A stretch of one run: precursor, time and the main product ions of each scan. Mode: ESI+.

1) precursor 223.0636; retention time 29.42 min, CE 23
52.0117 [0.17]
91.9310 [0.16]
223.0640 [1.00]

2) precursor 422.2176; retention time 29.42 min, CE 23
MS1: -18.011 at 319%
51.9239 [0.56]
88.9782 [0.59]
138.0537 [0.51]
173.1942 [0.52]
202.0897 [1.00]
252.1830 [0.50]
261.2080 [0.54]
285.2056 [0.53]

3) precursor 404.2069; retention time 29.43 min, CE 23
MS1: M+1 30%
77.0097 [0.64]
88.9784 [0.87]
202.0894 [1.00]
282.9373 [0.69]

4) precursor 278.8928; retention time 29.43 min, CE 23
121.1204 [0.97]
137.8694 [1.00]

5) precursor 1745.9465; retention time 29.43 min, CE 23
173.0812 [0.95]
223.1369 [0.96]
412.1322 [0.91]
501.7483 [0.95]
797.6421 [1.00]

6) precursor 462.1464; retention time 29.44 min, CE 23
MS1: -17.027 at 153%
63.0658 [0.40]
104.1192 [0.39]
170.8028 [0.40]
202.0894 [0.72]
228.9626 [1.00]
241.9909 [0.40]
339.1104 [0.40]
405.0270 [0.44]
415.2994 [0.47]
420.4051 [0.47]

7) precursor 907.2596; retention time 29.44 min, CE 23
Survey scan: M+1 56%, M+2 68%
166.0634 [0.51]
190.9286 [0.62]
228.9710 [0.74]
355.0709 [0.96]
356.0685 [0.76]
429.0887 [1.00]
430.0889 [0.85]
530.4785 [0.80]
661.9534 [0.64]

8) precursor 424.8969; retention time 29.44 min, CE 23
64.9445 [0.94]
112.0441 [1.00]
229.0994 [0.87]

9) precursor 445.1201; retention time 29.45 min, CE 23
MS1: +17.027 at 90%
131.8503 [1.00]
227.8866 [0.91]
284.1806 [0.94]
328.2838 [0.87]

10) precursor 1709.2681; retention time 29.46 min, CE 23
162.9986 [0.85]
251.3269 [0.76]
263.3917 [0.77]
432.2951 [0.86]
912.8393 [0.86]
985.2681 [0.81]
1634.1156 [1.00]
1669.2784 [0.92]

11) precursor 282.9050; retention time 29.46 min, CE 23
52.2689 [0.81]
79.1163 [0.80]
92.0152 [0.85]
102.0973 [0.84]
104.4657 [0.77]
115.3867 [0.96]
118.6581 [0.78]
126.4231 [0.90]
132.0975 [1.00]
149.2200 [0.81]

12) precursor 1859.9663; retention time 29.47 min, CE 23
165.0637 [0.29]
228.9615 [1.00]
270.0375 [0.25]
332.5281 [0.22]
389.4997 [0.20]
530.9970 [0.25]
646.4263 [0.23]
930.1500 [0.21]
1034.1960 [0.25]

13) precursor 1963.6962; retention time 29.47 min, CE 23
172.1105 [0.58]
184.6148 [0.77]
202.0893 [1.00]
491.6776 [0.60]
573.7474 [0.65]
678.4403 [0.61]
1175.5890 [0.67]
1478.7305 [0.58]

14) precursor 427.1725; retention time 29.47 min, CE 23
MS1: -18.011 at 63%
67.8349 [0.16]
81.2414 [0.16]
83.5637 [0.16]
88.7484 [0.15]
101.3493 [0.16]
117.4592 [0.14]
234.2989 [0.15]
271.6913 [0.15]
427.1719 [1.00]

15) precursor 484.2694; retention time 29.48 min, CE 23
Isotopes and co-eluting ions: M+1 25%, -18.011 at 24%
111.1311 [0.40]
130.0903 [0.33]
228.9618 [0.43]
484.2761 [1.00]

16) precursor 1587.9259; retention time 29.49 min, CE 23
188.7913 [0.84]
201.0715 [0.82]
207.9179 [0.82]
385.2040 [1.00]

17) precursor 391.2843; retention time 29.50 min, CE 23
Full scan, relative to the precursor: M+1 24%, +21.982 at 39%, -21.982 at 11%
58.0867 [1.00]
74.0797 [0.98]
98.0014 [0.83]
191.2071 [0.93]
198.8770 [0.94]
229.2473 [0.86]

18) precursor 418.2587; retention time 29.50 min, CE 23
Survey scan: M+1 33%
66.9745 [0.22]
109.1276 [0.21]
133.8499 [0.24]
228.9680 [1.00]
251.0285 [0.25]
251.1548 [0.27]
270.3058 [0.24]
350.8923 [0.26]

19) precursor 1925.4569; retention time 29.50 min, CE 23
202.0895 [1.00]
221.8641 [0.52]
265.1498 [0.48]
296.5331 [0.52]
336.9593 [0.52]
455.4079 [0.60]
553.5811 [0.54]
1220.5310 [0.57]

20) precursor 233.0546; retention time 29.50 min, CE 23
88.9782 [0.20]
130.0327 [0.15]
233.0537 [1.00]

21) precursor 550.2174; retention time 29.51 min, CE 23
129.1606 [1.00]
181.8505 [0.91]
323.7877 [0.92]
404.8983 [0.98]
438.4530 [0.90]
458.8434 [0.92]

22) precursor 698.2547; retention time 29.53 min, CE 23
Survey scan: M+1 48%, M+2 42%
167.9155 [0.79]
176.0939 [0.77]
228.9637 [1.00]
239.0955 [0.99]
364.2983 [0.77]
369.1213 [0.95]
421.6682 [0.79]
597.1266 [0.80]
624.0998 [0.84]
638.9339 [0.75]

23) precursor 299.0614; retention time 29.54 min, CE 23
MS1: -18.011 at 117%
51.9586 [0.52]
66.9319 [0.62]
202.0896 [1.00]
225.1276 [0.76]
228.9703 [0.87]
299.0621 [0.67]

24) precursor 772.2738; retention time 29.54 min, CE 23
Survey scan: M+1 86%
80.9477 [0.31]
136.9648 [0.21]
149.9960 [0.21]
202.0776 [1.00]
203.0843 [0.21]
326.1382 [0.20]
338.6992 [0.20]
374.6975 [0.20]
478.4324 [0.21]
679.1882 [0.21]

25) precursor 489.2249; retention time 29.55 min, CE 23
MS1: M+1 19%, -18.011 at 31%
71.9327 [0.06]
98.0104 [0.08]
190.1008 [0.06]
198.7613 [0.05]
202.0779 [0.44]
203.0816 [0.07]
210.0399 [0.06]
255.2894 [0.07]
391.3527 [0.06]
489.2253 [1.00]

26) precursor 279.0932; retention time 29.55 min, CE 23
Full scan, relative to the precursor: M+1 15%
163.9812 [0.07]
202.0780 [0.35]
228.9628 [0.30]
253.7881 [0.07]
279.0931 [1.00]

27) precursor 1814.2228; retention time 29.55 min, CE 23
174.2710 [0.15]
202.0777 [1.00]
228.9689 [0.18]
289.6136 [0.15]
332.9071 [0.14]
392.1815 [0.14]
427.3271 [0.16]
500.5468 [0.18]
566.7043 [0.15]
1745.4269 [0.22]

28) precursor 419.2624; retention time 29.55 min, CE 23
138.8703 [0.18]
202.0781 [1.00]
270.9971 [0.19]
272.9363 [0.20]
323.7573 [0.17]
407.2370 [0.19]

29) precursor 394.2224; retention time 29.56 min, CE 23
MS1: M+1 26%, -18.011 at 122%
51.0156 [0.13]
53.9600 [0.15]
87.9824 [0.15]
136.1762 [0.15]
145.1334 [0.14]
153.9658 [0.15]
171.7987 [0.13]
202.0779 [1.00]
230.2259 [0.13]
368.3053 [0.14]

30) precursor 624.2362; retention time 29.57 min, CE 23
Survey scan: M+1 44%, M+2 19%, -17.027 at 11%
69.0635 [0.15]
116.0561 [0.17]
144.1463 [0.18]
199.9085 [0.17]
202.0780 [1.00]
214.0618 [0.17]
231.0986 [0.16]
296.9386 [0.18]
396.0924 [0.20]
409.7628 [0.20]

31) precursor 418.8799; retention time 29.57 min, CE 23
52.5948 [0.19]
82.2113 [0.21]
95.6012 [0.22]
125.0057 [0.22]
140.4026 [0.20]
202.0782 [1.00]
313.9157 [0.20]

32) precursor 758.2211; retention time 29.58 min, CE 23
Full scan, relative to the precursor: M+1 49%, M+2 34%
202.0776 [0.31]
221.0849 [0.11]
239.0954 [0.23]
281.0507 [0.31]
299.0617 [1.00]
355.0699 [0.35]
359.0287 [0.36]
415.0366 [0.48]
429.0888 [0.51]
503.1076 [0.55]

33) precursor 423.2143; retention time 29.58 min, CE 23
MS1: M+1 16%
57.0262 [0.05]
122.8803 [0.05]
202.0777 [0.36]
228.9655 [0.07]
258.8563 [0.05]
275.8601 [0.06]
331.9871 [0.07]
337.1153 [0.05]
380.8340 [0.05]
423.2144 [1.00]

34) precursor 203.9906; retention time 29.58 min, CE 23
49.9372 [0.12]
52.9819 [0.12]
91.9739 [0.12]
203.9910 [1.00]

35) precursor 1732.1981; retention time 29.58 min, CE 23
151.1095 [0.81]
353.8034 [1.00]
449.0882 [0.86]
1035.4956 [0.80]
1125.3068 [0.82]
1511.4611 [0.91]

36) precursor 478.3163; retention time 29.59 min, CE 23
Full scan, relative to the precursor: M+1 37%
58.9023 [0.48]
122.0525 [0.52]
126.9500 [0.58]
150.9157 [0.51]
202.0895 [1.00]
223.1690 [0.54]
228.9720 [0.52]
270.7657 [0.55]
311.3665 [0.49]
406.4852 [0.54]

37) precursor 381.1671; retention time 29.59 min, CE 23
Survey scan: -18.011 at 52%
62.0918 [0.06]
63.9469 [0.06]
72.0527 [0.06]
84.9868 [0.06]
88.0694 [0.06]
127.9445 [0.06]
157.0062 [0.06]
297.7240 [0.07]
344.2757 [0.06]
381.1672 [1.00]

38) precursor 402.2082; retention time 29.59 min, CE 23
54.9530 [0.87]
61.0761 [0.81]
122.1296 [0.95]
140.9768 [0.80]
192.0547 [0.96]
228.9702 [0.85]
304.0627 [1.00]
336.0975 [0.88]

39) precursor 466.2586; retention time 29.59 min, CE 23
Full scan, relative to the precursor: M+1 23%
148.0175 [0.55]
174.0957 [0.47]
181.7796 [0.56]
202.0894 [1.00]
380.3428 [0.47]

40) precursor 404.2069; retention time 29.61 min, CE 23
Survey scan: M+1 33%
88.9784 [1.00]
127.0460 [0.94]
129.9034 [0.88]
130.0032 [0.72]
227.8712 [0.92]
284.3072 [0.91]
288.1943 [0.89]
310.1305 [0.84]

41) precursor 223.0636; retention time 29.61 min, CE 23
50.9712 [0.18]
57.0723 [0.20]
81.1077 [0.18]
104.1237 [0.21]
218.9571 [0.20]
223.0639 [1.00]

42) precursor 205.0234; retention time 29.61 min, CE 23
57.9386 [0.07]
105.9107 [0.08]
170.1578 [0.08]
205.0231 [1.00]

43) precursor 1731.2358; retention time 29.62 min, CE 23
154.8609 [0.78]
236.4368 [0.84]
387.8490 [0.84]
421.3436 [0.82]
632.5552 [0.86]
723.0445 [1.00]
1161.7727 [0.86]
1581.8691 [0.99]
1596.8690 [1.00]

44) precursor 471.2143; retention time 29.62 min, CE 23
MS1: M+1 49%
66.0922 [0.17]
91.1017 [0.16]
110.1288 [0.17]
176.8668 [0.18]
220.1239 [0.20]
306.7766 [0.17]
391.4471 [0.18]
399.1363 [0.18]
471.2145 [1.00]

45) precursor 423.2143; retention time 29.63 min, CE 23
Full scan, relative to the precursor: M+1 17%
69.9156 [0.94]
72.0879 [0.89]
83.0299 [0.90]
313.9855 [1.00]

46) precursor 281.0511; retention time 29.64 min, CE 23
59.0131 [0.97]
103.8657 [1.00]
134.0827 [0.90]
145.0285 [0.92]
267.7743 [0.94]
276.1028 [0.96]

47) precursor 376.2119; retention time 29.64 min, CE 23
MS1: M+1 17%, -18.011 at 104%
62.9803 [0.65]
88.9781 [1.00]
104.1324 [0.53]
126.8473 [0.59]
141.1449 [0.58]
144.8986 [0.67]
170.9238 [0.52]
190.7993 [0.55]
276.1501 [0.57]

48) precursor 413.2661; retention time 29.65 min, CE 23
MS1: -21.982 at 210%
124.0903 [0.13]
202.0896 [0.28]
214.2082 [0.12]
328.7027 [0.13]
413.2659 [1.00]

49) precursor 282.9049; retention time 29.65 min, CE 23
87.8878 [0.80]
93.0336 [0.80]
97.9386 [0.85]
173.0020 [1.00]

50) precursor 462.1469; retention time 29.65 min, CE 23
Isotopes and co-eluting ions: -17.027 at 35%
116.8580 [0.28]
120.1031 [0.27]
128.9930 [0.31]
144.9083 [0.28]
228.9625 [1.00]
228.9758 [0.38]
259.8570 [0.26]
300.7793 [0.26]
310.7936 [0.24]
357.3220 [0.27]

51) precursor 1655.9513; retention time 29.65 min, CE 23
185.5824 [0.81]
287.4764 [0.70]
308.0909 [0.78]
350.0669 [0.79]
516.9089 [0.73]
697.0630 [0.75]
848.5620 [0.85]
1343.6012 [1.00]

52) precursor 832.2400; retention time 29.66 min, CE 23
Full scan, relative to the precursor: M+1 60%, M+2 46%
221.0854 [0.11]
239.0950 [0.13]
281.0512 [0.18]
299.0618 [0.24]
327.3414 [0.09]
355.0698 [1.00]
407.9742 [0.08]
415.0372 [0.13]
429.0908 [0.11]
503.1070 [0.10]

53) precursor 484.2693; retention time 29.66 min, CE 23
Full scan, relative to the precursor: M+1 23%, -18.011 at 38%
115.9437 [0.69]
254.0252 [0.60]
259.0864 [0.63]
320.3777 [0.62]
431.4983 [0.62]
484.2750 [1.00]

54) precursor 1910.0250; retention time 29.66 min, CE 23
220.1937 [0.91]
413.3005 [0.92]
783.6931 [0.88]
1401.9728 [0.91]
1419.6978 [0.98]
1717.7903 [1.00]
1801.3848 [0.92]

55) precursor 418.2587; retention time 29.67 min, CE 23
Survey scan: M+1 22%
53.8971 [0.63]
62.0015 [0.63]
65.0219 [0.65]
68.9807 [0.83]
100.0228 [0.70]
202.0895 [1.00]
272.9416 [0.70]
325.8484 [0.68]
400.7989 [0.68]

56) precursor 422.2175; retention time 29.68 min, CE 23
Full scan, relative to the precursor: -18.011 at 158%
108.0797 [1.00]
108.8456 [0.90]
210.8358 [0.97]
228.9643 [0.93]

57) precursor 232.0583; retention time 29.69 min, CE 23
52.7253 [0.18]
53.5283 [0.19]
103.2815 [0.17]
110.5406 [0.22]
157.7104 [0.18]
184.8913 [0.16]
189.5130 [0.18]
194.3742 [0.18]
202.0895 [0.31]
232.0577 [1.00]

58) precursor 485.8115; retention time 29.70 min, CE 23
88.9824 [0.75]
91.1182 [0.69]
228.0930 [0.73]
336.2016 [0.66]
385.3793 [1.00]
467.2182 [0.78]

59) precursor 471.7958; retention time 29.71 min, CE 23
62.8925 [0.86]
144.1861 [0.77]
288.3097 [0.91]
344.7808 [0.92]
352.3919 [0.83]
356.8620 [1.00]

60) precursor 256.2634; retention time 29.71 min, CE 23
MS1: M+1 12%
228.9596 [0.01]
256.2633 [1.00]

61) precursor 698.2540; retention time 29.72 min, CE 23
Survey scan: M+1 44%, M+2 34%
80.9478 [0.75]
129.0481 [0.57]
140.0997 [0.58]
160.8318 [0.61]
190.1827 [0.54]
228.9688 [0.61]
231.9110 [0.61]
369.1235 [1.00]
499.2334 [0.69]
559.2247 [0.53]

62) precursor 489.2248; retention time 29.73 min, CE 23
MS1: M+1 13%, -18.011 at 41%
103.8920 [0.05]
116.0398 [0.05]
137.9761 [0.05]
163.8199 [0.05]
185.8514 [0.05]
489.2249 [1.00]

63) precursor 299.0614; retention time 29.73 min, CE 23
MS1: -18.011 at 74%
152.9447 [0.98]
214.1414 [0.88]
225.1271 [1.00]

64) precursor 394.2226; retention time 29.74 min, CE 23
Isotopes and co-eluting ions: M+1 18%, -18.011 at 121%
52.0975 [0.89]
83.1282 [0.90]
83.2470 [0.86]
132.1702 [0.82]
143.2319 [0.92]
153.6040 [0.89]
167.4531 [0.85]
199.7357 [0.87]
217.3105 [0.92]
228.9673 [1.00]

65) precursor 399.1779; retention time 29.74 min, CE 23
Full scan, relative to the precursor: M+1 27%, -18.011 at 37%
51.9748 [0.02]
66.0820 [0.02]
83.0870 [0.02]
88.9296 [0.03]
228.9662 [0.03]
230.0394 [0.02]
380.0526 [0.02]
399.1776 [1.00]

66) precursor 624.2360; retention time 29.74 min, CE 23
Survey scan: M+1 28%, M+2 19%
71.0506 [0.63]
202.0895 [1.00]
290.2085 [0.51]
441.5227 [0.67]
502.3308 [0.61]

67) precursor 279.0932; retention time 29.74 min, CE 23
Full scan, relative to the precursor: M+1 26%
80.9477 [0.12]
84.0938 [0.06]
88.9309 [0.06]
202.0894 [0.13]
228.9684 [0.14]
252.8890 [0.07]
279.0929 [1.00]

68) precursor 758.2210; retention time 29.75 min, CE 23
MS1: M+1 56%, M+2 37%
149.0450 [0.16]
221.0851 [0.15]
239.0955 [0.14]
281.0513 [0.37]
299.0616 [1.00]
355.0698 [0.52]
359.0283 [0.45]
415.0364 [0.46]
429.0896 [0.59]
503.1068 [0.62]

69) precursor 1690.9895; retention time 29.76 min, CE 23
228.9616 [0.85]
273.3308 [0.89]
274.6705 [0.84]
687.9971 [1.00]

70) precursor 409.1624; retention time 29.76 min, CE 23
58.0409 [0.26]
88.9783 [0.27]
122.8919 [0.24]
142.9612 [0.23]
151.1018 [0.25]
268.9155 [0.26]
274.1763 [0.25]
376.2209 [0.25]
409.1624 [1.00]

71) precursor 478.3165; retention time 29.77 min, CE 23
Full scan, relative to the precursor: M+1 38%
65.0890 [0.50]
186.9459 [0.56]
202.0895 [1.00]
218.1945 [0.60]
272.3409 [0.57]
398.0674 [0.57]
403.3356 [0.64]

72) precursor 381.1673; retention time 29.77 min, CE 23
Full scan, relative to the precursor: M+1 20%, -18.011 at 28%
51.9152 [0.06]
119.0985 [0.06]
143.9328 [0.06]
144.1597 [0.07]
202.0895 [0.11]
279.2386 [0.06]
298.2555 [0.05]
343.3687 [0.06]
381.1675 [1.00]

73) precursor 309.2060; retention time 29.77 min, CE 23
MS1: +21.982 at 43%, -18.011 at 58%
63.0192 [0.93]
73.0790 [0.94]
77.0448 [0.90]
108.9091 [0.91]
117.8533 [1.00]
136.0966 [0.88]
219.2626 [0.99]

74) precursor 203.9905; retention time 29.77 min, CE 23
70.9340 [0.13]
105.0610 [0.13]
189.9725 [0.16]
203.9909 [1.00]

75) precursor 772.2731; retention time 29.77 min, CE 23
228.9637 [0.93]
314.7105 [1.00]
332.6838 [0.99]
369.1241 [1.00]
402.8149 [0.88]
586.5355 [0.82]
658.8385 [0.87]

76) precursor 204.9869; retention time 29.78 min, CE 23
88.9782 [0.15]
122.0090 [0.09]
128.1091 [0.08]
130.9542 [0.09]
155.8447 [0.09]
175.8016 [0.10]
185.1292 [0.13]
202.0895 [0.20]
204.9868 [1.00]

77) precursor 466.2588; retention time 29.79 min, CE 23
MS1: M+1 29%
77.9111 [0.71]
80.8771 [0.83]
88.9783 [0.81]
213.2171 [0.78]
318.7072 [0.75]
383.2388 [1.00]
387.9628 [0.85]

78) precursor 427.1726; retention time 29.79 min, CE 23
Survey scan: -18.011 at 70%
68.0067 [0.18]
107.9277 [0.20]
304.7097 [0.18]
415.2488 [0.20]
427.1734 [1.00]

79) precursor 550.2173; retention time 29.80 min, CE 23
58.7401 [0.95]
109.1660 [0.87]
117.2782 [1.00]
250.9543 [0.95]
379.1707 [0.87]

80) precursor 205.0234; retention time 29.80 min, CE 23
88.9783 [0.16]
96.9947 [0.09]
169.9113 [0.08]
205.0231 [1.00]

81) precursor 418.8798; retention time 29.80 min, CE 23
147.1850 [0.19]
202.0779 [1.00]
205.8512 [0.17]
223.1560 [0.19]
288.7428 [0.21]
401.3147 [0.19]

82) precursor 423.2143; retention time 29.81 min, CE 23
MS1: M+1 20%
78.9581 [0.06]
188.0152 [0.06]
202.0773 [0.27]
296.8775 [0.06]
336.0315 [0.06]
379.7454 [0.06]
423.2142 [1.00]

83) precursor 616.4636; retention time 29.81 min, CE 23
65.9309 [0.19]
87.0366 [0.20]
100.9526 [0.19]
111.0489 [0.20]
189.2335 [0.19]
202.0775 [1.00]
228.9719 [0.33]
321.1089 [0.21]
335.2198 [0.21]
573.8412 [0.21]

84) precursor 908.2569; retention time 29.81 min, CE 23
114.1488 [0.20]
202.0780 [1.00]
258.9526 [0.18]
409.0832 [0.19]
415.8684 [0.18]

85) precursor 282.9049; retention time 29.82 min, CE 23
124.9233 [0.18]
180.1617 [0.16]
198.2243 [0.16]
202.0773 [1.00]
203.0831 [0.21]
228.9637 [0.25]

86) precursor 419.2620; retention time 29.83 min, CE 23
68.0518 [0.16]
78.9865 [0.17]
85.9260 [0.16]
186.0553 [0.20]
202.0776 [1.00]
203.0850 [0.17]
388.4057 [0.19]
392.7426 [0.17]

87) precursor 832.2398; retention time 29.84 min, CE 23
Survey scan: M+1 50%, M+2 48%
202.0781 [0.65]
203.0832 [0.10]
225.0452 [0.11]
239.0949 [0.21]
281.0511 [0.13]
299.0621 [0.21]
355.0703 [1.00]
359.0298 [0.11]
382.3920 [0.11]
429.0902 [0.15]

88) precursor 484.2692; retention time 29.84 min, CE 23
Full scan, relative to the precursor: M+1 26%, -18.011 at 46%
51.9110 [0.22]
69.0867 [0.21]
81.0677 [0.22]
106.9170 [0.19]
202.0774 [1.00]
228.9680 [0.24]
264.7647 [0.21]
447.7374 [0.22]
479.2693 [0.25]
484.2750 [0.71]

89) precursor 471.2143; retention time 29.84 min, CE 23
52.9470 [0.10]
88.0453 [0.14]
185.0694 [0.12]
202.0781 [0.77]
227.8068 [0.15]
360.3321 [0.13]
471.2146 [1.00]

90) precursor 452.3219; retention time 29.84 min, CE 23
54.8953 [0.19]
74.9175 [0.20]
99.9172 [0.22]
114.9163 [0.20]
202.0780 [1.00]
277.1832 [0.21]

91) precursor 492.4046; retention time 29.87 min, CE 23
85.1206 [0.99]
232.1884 [0.91]
250.7740 [0.93]
308.0637 [1.00]
361.2247 [1.00]
424.3301 [0.95]

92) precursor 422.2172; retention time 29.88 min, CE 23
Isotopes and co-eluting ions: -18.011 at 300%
53.0132 [0.79]
55.0416 [0.82]
60.9728 [0.90]
68.8843 [0.92]
84.0308 [0.83]
92.9786 [0.78]
175.1102 [1.00]

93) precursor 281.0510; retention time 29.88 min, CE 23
68.9029 [0.30]
161.1454 [0.34]
191.7733 [0.31]
281.0508 [1.00]

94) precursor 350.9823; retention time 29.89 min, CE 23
64.0573 [0.48]
90.9767 [1.00]
107.1329 [0.49]
235.8368 [0.53]

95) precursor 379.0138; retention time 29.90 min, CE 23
58.9276 [0.85]
91.0438 [0.81]
93.9814 [0.82]
135.8398 [0.93]
146.0036 [0.84]
148.0312 [0.77]
163.0744 [1.00]
176.9321 [0.81]
188.1222 [0.80]
204.8200 [0.81]

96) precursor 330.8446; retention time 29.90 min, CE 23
106.6439 [0.82]
140.3864 [1.00]
168.7697 [0.76]
228.6622 [0.89]
268.4380 [0.98]
303.6774 [0.84]

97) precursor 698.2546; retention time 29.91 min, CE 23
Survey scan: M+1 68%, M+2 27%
80.9480 [0.98]
160.1396 [0.62]
173.8948 [0.67]
221.0845 [0.90]
309.7701 [0.69]
359.3695 [0.76]
369.1243 [1.00]
629.9022 [0.73]
670.7318 [0.68]
679.8903 [0.72]

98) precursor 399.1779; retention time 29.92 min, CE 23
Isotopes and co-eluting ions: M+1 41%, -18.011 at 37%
52.8871 [0.02]
53.7594 [0.02]
78.2626 [0.02]
113.7420 [0.02]
138.6709 [0.02]
208.5111 [0.02]
399.1776 [1.00]

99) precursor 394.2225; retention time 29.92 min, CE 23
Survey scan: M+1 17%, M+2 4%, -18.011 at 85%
102.8575 [0.84]
122.0437 [0.88]
162.1051 [0.79]
177.9637 [0.87]
213.8498 [1.00]
228.9601 [0.87]
273.1142 [0.77]
282.8093 [0.93]
365.4328 [0.79]
382.4091 [0.81]

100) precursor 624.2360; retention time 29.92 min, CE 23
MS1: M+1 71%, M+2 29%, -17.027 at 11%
71.0421 [0.80]
235.7527 [0.81]
501.8145 [0.91]
564.2366 [1.00]

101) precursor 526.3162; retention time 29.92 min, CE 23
57.0801 [0.83]
90.9416 [0.84]
107.0572 [0.91]
386.3671 [0.99]
455.5172 [0.95]
507.9434 [1.00]

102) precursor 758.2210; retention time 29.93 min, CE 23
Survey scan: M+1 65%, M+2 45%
221.0848 [0.16]
225.0431 [0.08]
239.0953 [0.15]
281.0510 [0.38]
299.0618 [1.00]
355.0697 [0.45]
359.0296 [0.26]
415.0368 [0.41]
429.0887 [0.52]
503.1073 [0.48]

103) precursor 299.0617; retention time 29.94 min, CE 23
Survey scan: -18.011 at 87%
57.9232 [0.57]
93.8709 [0.56]
133.9224 [0.53]
202.0895 [1.00]
225.1282 [0.86]
299.0624 [0.81]

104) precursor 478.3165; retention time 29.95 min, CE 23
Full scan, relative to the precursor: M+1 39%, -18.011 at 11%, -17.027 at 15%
88.9783 [1.00]
155.0616 [1.00]
171.9507 [0.92]
327.8631 [0.97]

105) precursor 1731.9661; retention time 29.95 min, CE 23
191.8752 [0.52]
202.0894 [1.00]
234.8276 [0.58]
306.7641 [0.55]
354.4874 [0.48]
570.6368 [0.48]
621.5824 [0.50]
659.9596 [0.62]
736.5375 [0.66]
1226.3882 [0.54]

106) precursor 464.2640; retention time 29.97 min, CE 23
59.5032 [1.00]
72.7062 [0.85]
102.1362 [0.78]
127.2205 [0.89]
169.6687 [0.92]
425.4089 [0.92]

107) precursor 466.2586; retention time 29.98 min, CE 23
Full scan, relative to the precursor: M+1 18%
60.0212 [0.82]
60.9528 [1.00]
166.0518 [0.98]
217.7753 [0.96]
230.8240 [0.87]
246.0258 [0.92]
338.0222 [0.89]
437.4792 [0.82]

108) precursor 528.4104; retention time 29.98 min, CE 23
185.8671 [0.86]
330.0305 [0.79]
377.8262 [0.88]
411.9995 [1.00]
520.8445 [0.91]

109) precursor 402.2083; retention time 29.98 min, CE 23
54.9623 [0.19]
77.9133 [0.21]
228.9664 [1.00]
265.1088 [0.20]
300.3594 [0.22]
394.8261 [0.23]

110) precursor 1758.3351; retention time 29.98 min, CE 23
220.7873 [0.97]
323.8172 [0.85]
636.5571 [0.88]
831.2627 [0.84]
869.8440 [0.92]
1245.7345 [1.00]
1700.2340 [0.94]

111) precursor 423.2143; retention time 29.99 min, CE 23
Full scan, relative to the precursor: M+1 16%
83.5752 [0.06]
158.0497 [0.05]
208.8758 [0.05]
213.6654 [0.05]
423.2136 [1.00]

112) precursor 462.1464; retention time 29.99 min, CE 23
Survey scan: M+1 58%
137.9008 [1.00]
201.9920 [0.85]
300.1010 [0.82]
370.1107 [0.84]
391.7609 [0.95]

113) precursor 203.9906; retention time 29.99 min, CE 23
79.8887 [0.11]
122.1050 [0.11]
152.8048 [0.12]
165.1468 [0.13]
202.0894 [0.20]
203.9905 [1.00]

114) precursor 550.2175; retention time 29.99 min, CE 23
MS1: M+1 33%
103.0798 [0.67]
103.9809 [0.72]
135.0838 [0.72]
177.9372 [1.00]
267.2644 [0.91]
376.1061 [0.79]
437.7946 [0.78]
454.8790 [0.83]

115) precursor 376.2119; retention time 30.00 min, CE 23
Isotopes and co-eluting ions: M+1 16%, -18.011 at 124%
53.0781 [0.84]
73.9041 [0.74]
209.0094 [1.00]
228.9691 [0.83]
315.7304 [0.85]
376.2131 [0.78]

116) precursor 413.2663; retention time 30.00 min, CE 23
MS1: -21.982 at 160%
52.4566 [0.17]
57.3704 [0.18]
57.6831 [0.15]
58.6089 [0.18]
64.4674 [0.15]
86.5903 [0.16]
152.8977 [0.17]
290.4839 [0.18]
323.3379 [0.15]
413.2655 [1.00]

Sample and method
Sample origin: Homo sapiens
Instrument: Thermo Orbitrap Exploris 240
Material: cultured fibroblast cells
Strain: HFF-hTERT fibroblasts
Time: 48 hours post infection
Treatment: HCMV infection (TB40/E-GFP)
Sample: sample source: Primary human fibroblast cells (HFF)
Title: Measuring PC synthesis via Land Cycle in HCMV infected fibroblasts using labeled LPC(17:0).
